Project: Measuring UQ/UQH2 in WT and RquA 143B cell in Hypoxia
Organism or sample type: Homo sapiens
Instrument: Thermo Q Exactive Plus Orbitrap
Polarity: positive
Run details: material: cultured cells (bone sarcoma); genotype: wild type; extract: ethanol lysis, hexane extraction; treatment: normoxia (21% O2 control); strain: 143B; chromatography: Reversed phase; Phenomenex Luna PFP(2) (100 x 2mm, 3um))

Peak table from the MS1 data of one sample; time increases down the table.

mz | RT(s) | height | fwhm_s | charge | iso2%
686.434 | 5 | 5.1e4 | 7 | - | -
763.502 | 6 | 5.0e4 | 5 | - | -
762.506 | 7 | 8.3e4 | 1 | - | -
762.531 | 10 | 1.0e5 | 3 | - | -
718.532 | 11 | 1.0e5 | 2 | - | -
718.511 | 11 | 1.1e5 | 2 | - | -
730.531 | 12 | 5.9e4 | 1 | - | -
718.530 | 12 | 1.0e5 | 11 | - | -
778.441 | 21 | 6.9e4 | 15 | - | -
846.452 | 22 | 4.3e4 | 12 | - | -
804.457 | 22 | 1.4e5 | 16 | - | -
851.464 | 22 | 4.5e4 | 12 | 1 | -
736.556 | 23 | 4.3e4 | 1 | - | -
850.466 | 23 | 7.5e4 | 13 | - | -
822.448 | 24 | 4.6e4 | 10 | - | -
806.454 | 26 | 1.0e5 | 9 | - | -
807.463 | 26 | 6.8e4 | 7 | - | -
850.450 | 27 | 4.7e4 | 1 | - | -
677.534 | 28 | 5.4e4 | 8 | - | -
738.527 | 28 | 7.1e4 | 1 | - | -
739.549 | 28 | 4.2e4 | 2 | - | -
750.824 | 28 | 5.5e4 | 15 | - | -
717.594 | 28 | 1.6e5 | 2 | 1 | 21
702.529 | 28 | 1.3e5 | 7 | - | -
736.591 | 28 | 8.6e4 | 6 | 1 | -
788.622 | 28 | 6.1e4 | 3 | 1 | -
708.605 | 28 | 5.6e4 | 6 | - | -
810.609 | 28 | 4.8e4 | 4 | 1 | -
780.558 | 28 | 2.6e5 | 7 | 1 | 23
609.526 | 28 | 1.7e5 | 14 | 1 | -
728.549 | 28 | 1.3e5 | 1 | - | -
732.539 | 28 | 7.7e4 | 8 | - | -
779.549 | 28 | 7.7e4 | 3 | - | -
760.591 | 28 | 7.6e4 | 6 | - | -
712.531 | 28 | 7.6e4 | 9 | 1 | -
750.263 | 28 | 5.6e4 | 19 | 2 | -
804.597 | 28 | 5.3e4 | 2 | - | -
878.580 | 28 | 4.9e4 | 6 | 1 | -
787.596 | 28 | 4.8e4 | 1 | - | -
612.615 | 28 | 4.7e4 | 2 | - | -
605.106 | 28 | 1.0e5 | 2 | 1 | 47
875.560 | 28 | 7.3e4 | 2 | 1 | -
816.701 | 28 | 5.1e4 | 4 | - | -
891.565 | 28 | 4.6e4 | 1 | - | -
677.536 | 28 | 5.3e4 | 4 | - | -
849.553 | 28 | 5.2e4 | 2 | - | -
750.318 | 28 | 4.5e4 | 14 | - | -
626.081 | 28 | 4.3e4 | 1 | - | -
633.154 | 29 | 2.1e5 | 1 | - | -
685.437 | 29 | 1.4e5 | 3 | 1 | -
862.212 | 29 | 1.3e5 | 1 | 1 | 41
758.165 | 29 | 6.6e4 | 1 | - | -
635.154 | 29 | 5.9e4 | 1 | - | -
614.623 | 29 | 5.1e4 | 2 | - | -
636.355 | 29 | 4.5e4 | 1 | 2 | -
962.694 | 29 | 2.6e5 | 1 | 1 | -
694.147 | 29 | 2.6e5 | 1 | 1 | 59
662.210 | 29 | 2.3e5 | 1 | 1 | 15
772.311 | 29 | 1.7e5 | 1 | 1 | -
765.244 | 29 | 1.5e5 | 1 | 1 | -
951.250 | 29 | 1.1e5 | 1 | 1 | 26
670.725 | 29 | 1.0e5 | 1 | 2 | -
787.227 | 29 | 7.7e4 | 1 | 1 | -
698.148 | 29 | 7.4e4 | 1 | 1 | -
890.257 | 29 | 6.6e4 | 1 | - | -
819.161 | 29 | 6.2e4 | 1 | 1 | 78
973.629 | 29 | 6.1e4 | 1 | - | -
865.210 | 29 | 6.0e4 | 1 | - | -
764.906 | 29 | 4.9e4 | 1 | 2 | -
826.234 | 29 | 4.8e4 | 1 | - | -
999.638 | 29 | 4.5e4 | 1 | - | -
987.650 | 29 | 4.3e4 | 1 | - | -
681.151 | 29 | 2.3e5 | 1 | 1 | 20
608.385 | 29 | 1.6e5 | 1 | 1 | 8
794.301 | 29 | 1.5e5 | 1 | 1 | -
652.410 | 29 | 9.0e4 | 1 | 1 | -
984.672 | 29 | 6.5e4 | 2 | - | -
677.148 | 29 | 5.4e4 | 1 | - | -
957.630 | 29 | 4.5e4 | 1 | 1 | 44
933.621 | 30 | 1.0e5 | 3 | 1 | 18
907.604 | 30 | 7.3e4 | 2 | 1 | -
739.561 | 30 | 4.4e4 | 1 | - | -
902.581 | 30 | 4.7e4 | 4 | - | -
807.458 | 31 | 6.7e4 | 3 | - | -
808.453 | 31 | 5.8e4 | 2 | 1 | -
804.445 | 31 | 5.2e4 | 2 | - | -
837.553 | 31 | 4.9e4 | 4 | - | -
850.454 | 31 | 4.2e4 | 2 | 1 | -
806.449 | 31 | 8.6e4 | 3 | - | -
789.504 | 31 | 4.8e4 | 5 | - | -
904.591 | 31 | 9.2e4 | 4 | 1 | -
738.536 | 31 | 8.6e4 | 4 | - | -
887.569 | 31 | 7.8e4 | 14 | - | -
795.564 | 31 | 5.3e4 | 1 | - | -
603.534 | 31 | 2.3e5 | 3 | 1 | -
863.569 | 31 | 6.2e4 | 4 | - | -
854.583 | 31 | 5.8e4 | 12 | - | -
627.533 | 32 | 2.4e5 | 11 | - | -
840.426 | 32 | 6.1e4 | 2 | 1 | -
843.436 | 32 | 5.6e4 | 2 | 1 | 68
842.436 | 32 | 5.6e4 | 2 | - | -
779.554 | 32 | 5.1e4 | 2 | - | -
797.473 | 32 | 4.4e4 | 2 | - | -
880.591 | 32 | 6.5e4 | 4 | - | -
983.625 | 32 | 6.2e4 | 1 | 1 | -
795.582 | 32 | 5.6e4 | 1 | - | -
896.623 | 32 | 5.6e4 | 1 | - | -
820.652 | 32 | 4.9e4 | 1 | - | -
952.526 | 33 | 8.4e4 | 1 | 1 | 70
950.528 | 33 | 7.3e4 | 2 | 1 | -
905.580 | 33 | 6.8e4 | 3 | 1 | -
908.562 | 33 | 5.9e4 | 3 | - | -
934.565 | 33 | 4.7e4 | 5 | 1 | -
926.516 | 33 | 5.8e4 | 2 | 1 | 64
778.529 | 33 | 1.4e5 | 2 | - | -
728.570 | 37 | 1.7e5 | 9 | - | -
760.592 | 39 | 6.5e4 | 6 | 1 | -
815.697 | 39 | 6.2e4 | 6 | - | -
737.593 | 39 | 4.8e4 | 7 | - | -
728.560 | 39 | 1.4e5 | 1 | - | -
798.553 | 39 | 4.7e4 | 3 | 1 | -
820.581 | 39 | 4.4e4 | 6 | - | -
703.829 | 39 | 4.4e4 | 7 | - | -
778.554 | 39 | 1.9e5 | 7 | 1 | -
717.595 | 39 | 1.2e5 | 7 | 1 | 24
786.609 | 39 | 7.1e4 | 6 | - | -
782.566 | 39 | 6.5e4 | 7 | - | -
788.619 | 39 | 4.6e4 | 3 | 1 | -
702.528 | 39 | 1.2e5 | 7 | - | -
804.596 | 39 | 4.4e4 | 5 | 1 | -
780.555 | 40 | 2.5e5 | 7 | - | -
736.590 | 40 | 1.2e5 | 6 | - | -
728.548 | 40 | 1.1e5 | 2 | - | -
689.562 | 40 | 7.5e4 | 7 | - | -
678.506 | 40 | 1.3e5 | 6 | 1 | -
830.505 | 40 | 5.7e4 | 4 | - | -
677.532 | 40 | 4.2e4 | 5 | - | -
628.536 | 40 | 1.1e5 | 8 | - | -
651.534 | 40 | 2.1e5 | 6 | 1 | -
781.558 | 40 | 1.5e5 | 7 | - | -
819.574 | 40 | 1.2e5 | 7 | - | -
601.335 | 40 | 8.7e4 | 4 | - | -
738.542 | 40 | 1.7e5 | 6 | - | -
882.438 | 41 | 4.3e4 | 5 | - | -
612.618 | 41 | 5.6e4 | 1 | - | -
614.624 | 41 | 5.3e4 | 1 | - | -
602.518 | 41 | 5.1e4 | 7 | - | -
977.567 | 41 | 4.5e4 | 2 | 1 | -
994.665 | 41 | 7.0e4 | 2 | 1 | -
935.556 | 41 | 5.8e4 | 3 | 1 | -
888.578 | 42 | 5.2e4 | 7 | 1 | 32
830.494 | 42 | 4.5e4 | 2 | - | -
739.554 | 42 | 9.0e4 | 8 | - | -
881.619 | 42 | 5.7e4 | 2 | - | -
885.549 | 43 | 1.4e5 | 8 | 1 | -
910.557 | 43 | 9.1e4 | 2 | - | -
802.545 | 43 | 5.7e4 | 4 | - | -
783.511 | 43 | 4.6e4 | 1 | - | -
722.510 | 43 | 1.7e5 | 8 | 1 | -
784.521 | 43 | 9.5e4 | 6 | 1 | -
859.530 | 43 | 6.4e4 | 4 | 1 | -
840.560 | 43 | 6.0e4 | 2 | - | -
852.468 | 43 | 5.7e4 | 2 | 1 | -
894.468 | 43 | 5.6e4 | 1 | 1 | 66
798.541 | 43 | 2.0e5 | 8 | 1 | -
787.501 | 43 | 6.8e4 | 8 | - | -
623.316 | 43 | 6.6e4 | 2 | 1 | -
696.496 | 43 | 5.8e4 | 7 | 1 | -
770.511 | 43 | 1.6e5 | 3 | 1 | -
677.371 | 43 | 7.0e4 | 2 | 1 | -
641.943 | 43 | 9.9e4 | 2 | - | -
709.931 | 43 | 8.8e4 | 2 | - | -
645.299 | 43 | 5.7e4 | 2 | - | -
845.910 | 43 | 7.4e4 | 1 | - | -
913.899 | 43 | 7.0e4 | 1 | - | -
847.905 | 43 | 4.9e4 | 2 | - | -
786.500 | 44 | 1.5e5 | 8 | - | -
675.952 | 44 | 9.9e4 | 3 | - | -
777.922 | 44 | 8.4e4 | 2 | - | -
753.532 | 44 | 7.8e4 | 3 | - | -
743.940 | 44 | 7.4e4 | 3 | - | -
981.888 | 44 | 5.9e4 | 1 | - | -
800.537 | 44 | 5.0e4 | 5 | - | -
711.931 | 44 | 4.6e4 | 2 | - | -
871.856 | 44 | 4.4e4 | 1 | - | -
787.953 | 44 | 2.5e5 | 3 | - | -
855.947 | 44 | 2.3e5 | 2 | 1 | -
607.965 | 44 | 1.2e5 | 3 | - | -
929.516 | 44 | 1.2e5 | 5 | - | -
879.920 | 44 | 6.7e4 | 2 | - | -
947.909 | 44 | 5.8e4 | 1 | - | -
747.895 | 44 | 5.8e4 | 3 | - | -
685.965 | 44 | 4.4e4 | 2 | - | -
956.510 | 44 | 4.3e4 | 5 | - | -
939.843 | 44 | 4.2e4 | 2 | - | -
930.490 | 44 | 2.6e5 | 5 | - | -
923.938 | 44 | 1.9e5 | 2 | - | -
609.932 | 44 | 1.6e5 | 3 | - | -
861.531 | 44 | 1.6e5 | 5 | - | -
813.896 | 44 | 1.3e5 | 3 | - | -
